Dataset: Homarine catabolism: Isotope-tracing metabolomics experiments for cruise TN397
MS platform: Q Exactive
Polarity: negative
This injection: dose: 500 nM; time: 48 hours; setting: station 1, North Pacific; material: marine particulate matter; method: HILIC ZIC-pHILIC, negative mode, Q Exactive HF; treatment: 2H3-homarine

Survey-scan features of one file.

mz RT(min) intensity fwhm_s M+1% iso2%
118.9411 18.78 6.7e5 12 - -
238.8915 18.81 1.2e6 12 - -
61.9871 18.82 1.2e6 6 - -
132.0557 18.82 9.0e5 25 - -
80.9640 18.84 7.0e5 23 - -
96.9589 18.87 5.3e6 5 - -
76.9868 18.93 6.3e5 4 - -
80.9640 18.98 7.0e5 13 - -
61.0166 19.04 7.4e5 8 - -
61.9871 19.07 1.1e6 4 - -
80.9639 19.29 7.0e5 11 - -
132.9833 19.30 6.3e5 121 - -
61.9871 19.32 1.1e6 12 - -
80.9640 19.39 6.8e5 7 - -
61.0174 19.39 5.6e5 4 - -
61.9871 19.42 1.1e6 11 - -
61.0166 19.47 1.0e6 7 - -
96.9589 19.47 8.3e5 4 - -
132.0557 19.55 9.7e5 61 - -
96.9589 19.58 1.3e6 10 - -
61.9871 19.67 1.1e6 8 - -
61.0169 19.73 7.7e5 5 - -
61.9871 19.75 1.1e6 29 - -
96.9589 19.78 8.0e5 4 - -
80.9640 19.80 6.7e5 21 - -
96.9589 19.89 2.1e6 5 - -
61.0165 19.97 9.6e5 5 - -
61.0165 20.06 9.6e5 9 - -
80.9640 20.07 7.5e5 18 - -
61.0174 20.09 7.1e5 5 - -
80.9640 20.15 7.5e5 9 - -
96.9589 20.20 7.2e5 4 - -
61.9871 20.25 1.0e6 6 - -
96.9589 20.34 8.5e5 4 - -
122.0348 20.34 6.0e5 6 - -
80.9640 20.38 7.6e5 14 - -
61.9871 20.40 1.1e6 17 - -
132.9833 20.43 5.5e5 5 - -
76.9868 20.52 6.3e5 4 - -
80.9640 20.56 7.2e5 12 - -
61.9871 20.74 1.0e6 11 - -
80.9640 20.76 7.1e5 22 - -
76.9868 20.79 6.5e5 4 - -
61.9871 20.80 9.6e5 6 - -
92.0242 20.91 1.2e6 156 - -
132.0557 20.91 1.1e6 88 - -
136.0506 20.91 1.1e6 16 7 -
76.9868 20.91 1.0e6 4 - -
82.0286 20.91 7.7e5 13 - -
82.0398 20.91 6.6e5 99 - -
110.0348 20.91 6.0e5 51 - -
96.9589 20.99 8.4e5 4 - -
61.0166 20.99 8.3e5 7 - -
61.0174 21.02 5.7e5 9 - -
80.9639 21.11 6.6e5 4 - -
96.9589 21.17 1.3e6 4 - -
82.0286 21.17 5.7e5 66 - -
81.0446 21.19 5.8e5 138 - -
80.9640 21.21 7.7e5 11 - -
61.9871 21.30 1.0e6 21 - -
80.9639 21.36 7.0e5 6 - -
61.0166 21.36 6.0e5 11 - -
61.9871 21.55 9.9e5 15 - -
61.0166 21.67 6.3e5 8 - -
80.9640 21.76 8.1e5 25 - -
61.9871 21.81 1.0e6 7 - -
61.0166 21.87 7.0e5 10 - -
80.9640 21.89 7.6e5 14 - -
61.9871 21.90 1.0e6 15 - -
76.9868 22.07 1.4e6 4 - -
68.0129 22.07 1.3e6 111 - -
92.0242 22.07 9.6e5 46 - -
132.0557 22.07 8.8e5 44 - -
122.0349 22.07 8.1e5 119 6 -
131.0353 22.09 5.6e5 165 - -
80.9640 22.13 7.5e5 7 - -
61.9871 22.18 9.6e5 6 - -
61.9871 22.26 9.7e5 5 - -
61.0165 22.27 6.0e5 18 - -
80.9640 22.29 7.0e5 7 - -
132.0557 22.38 8.0e5 36 - -
61.9871 22.40 9.4e5 8 - -
61.9871 22.49 9.7e5 7 - -
80.9640 22.49 7.6e5 23 - -
61.9871 22.57 9.9e5 12 - -
61.9871 22.77 8.7e5 5 - -
81.0446 22.86 5.8e5 29 - -
82.0286 22.91 7.1e5 12 - -
61.9871 22.97 8.5e5 10 - -
61.0165 22.99 8.7e5 7 - -
61.9871 23.02 8.7e5 6 - -
132.9833 23.03 7.3e5 157 - -
82.0286 23.05 6.6e5 10 - -
95.0239 23.06 6.4e5 142 - -
61.9872 23.11 7.3e5 7 - -
61.0166 23.19 6.8e5 5 - -
95.0239 23.22 6.4e5 6 - -
65.0133 23.28 1.7e6 52 - -
136.0506 23.28 9.8e5 35 - -
132.9833 23.28 8.9e5 37 - -
98.0236 23.28 7.5e5 16 - -
76.9901 23.28 6.3e5 61 - -
105.0446 23.28 6.0e5 44 - -
74.9926 23.34 4.2e6 476 - -
75.9934 23.34 5.7e5 95 - -
81.0446 23.40 6.1e5 18 - -
99.0188 23.46 7.3e5 31 - -
105.0446 23.46 5.7e5 9 - -
95.0239 23.50 9.9e5 18 - -
61.9871 23.50 8.9e5 20 - -
122.0348 23.54 1.7e6 112 6 -
132.0557 23.54 9.0e5 66 - -
121.0396 23.54 7.3e5 34 - -
111.0188 23.54 7.3e5 45 - -
65.0132 23.56 2.3e6 20 - -
91.0290 23.56 2.1e6 133 - -
92.0242 23.56 1.6e6 118 - -
136.0506 23.56 1.3e6 30 - -
66.0085 23.56 1.2e6 20 - -
107.0239 23.56 1.1e6 31 - -
82.0286 23.56 1.1e6 31 - -
108.0191 23.56 9.2e5 43 - -
134.0349 23.56 9.0e5 30 8 6
93.0082 23.56 8.6e5 21 - -
125.0345 23.56 8.0e5 22 5 -
97.0395 23.56 7.7e5 33 - -
69.0082 23.56 7.1e5 15 - -
110.0348 23.56 6.7e5 131 - -
90.0086 23.56 6.4e5 34 - -
81.0446 23.56 6.3e5 6 - -
96.0079 23.56 6.1e5 24 - -
76.9868 23.63 3.1e6 18 - -
80.9639 23.63 9.6e5 15 - -
94.9794 23.68 1.1e6 4 - -
93.0082 23.71 6.2e5 6 - -
94.9794 23.73 1.1e6 30 - -
61.9874 23.73 8.1e5 5 - -
65.0132 23.76 1.9e6 12 - -
62.9961 23.79 4.7e6 73 - -
74.0235 23.80 8.9e5 62 - -
76.9901 23.82 6.3e5 28 - -
136.0506 23.88 1.1e6 7 - -
107.0239 23.88 1.1e6 18 - -
99.0188 23.88 7.2e5 11 - -
80.9640 23.94 1.1e6 27 - -
75.9934 23.97 5.7e5 22 - -
99.0188 23.99 7.8e5 9 - -
76.9868 24.00 4.0e6 5 - -
82.0286 24.00 8.3e5 6 - -
90.9701 24.02 3.7e6 302 - -
132.9833 24.02 1.0e6 43 - -
61.9871 24.02 8.2e5 5 - -
82.0286 24.08 9.4e5 7 - -
76.9868 24.10 3.2e6 5 - -
65.0133 24.10 1.8e6 16 - -
73.0157 24.10 1.5e6 9 - -
86.0235 24.10 1.1e6 55 - -
95.0239 24.10 1.0e6 11 - -
107.0354 24.10 8.2e5 5 - -
113.0345 24.10 6.6e5 46 - -
96.0079 24.10 5.9e5 15 - -
136.0506 24.11 1.1e6 15 - -
148.9609 24.14 6.1e5 151 - -
76.9901 24.14 6.0e5 47 - -
113.0345 24.16 6.2e5 6 - -
96.0079 24.17 5.5e5 6 - -
61.9871 24.22 7.8e5 4 - -
76.9868 24.25 3.9e6 4 - -
65.0132 24.25 1.5e6 18 - -
95.0239 24.25 1.1e6 9 - -
99.0188 24.33 9.3e5 12 - -
94.9794 24.33 8.1e5 29 - -
96.0079 24.33 6.9e5 15 - -
121.0396 24.33 5.9e5 21 - -
86.0235 24.34 1.3e6 16 - -
136.0506 24.34 1.2e6 19 - -
74.0235 24.34 1.1e6 23 - -
125.0345 24.34 8.9e5 43 - -
125.0345 24.40 8.1e5 7 - -
96.9686 24.42 6.6e5 54 - -
99.0188 24.47 8.8e5 5 - -
61.0166 24.50 6.7e5 11 - -
96.0079 24.53 6.9e5 5 - -
132.9833 24.54 7.3e5 34 - -
93.0082 24.56 6.3e5 13 - -
99.0188 24.57 1.0e6 8 - -
82.0286 24.57 1.0e6 25 - -
113.0345 24.57 7.7e5 26 - -
109.0396 24.59 4.0e6 130 6 1
107.0239 24.59 1.3e6 41 - -
75.0075 24.59 1.0e6 93 - -
65.0133 24.60 1.6e6 13 - -
97.0395 24.60 9.4e5 80 - -
96.0079 24.60 9.1e5 10 - -
137.0346 24.60 6.6e5 99 - -
80.9640 24.62 1.2e6 52 - -
74.0235 24.68 1.1e6 14 - -
76.9868 24.72 4.0e6 5 - -
73.0157 24.72 1.9e6 11 - -
83.0239 24.79 5.4e6 109 - -
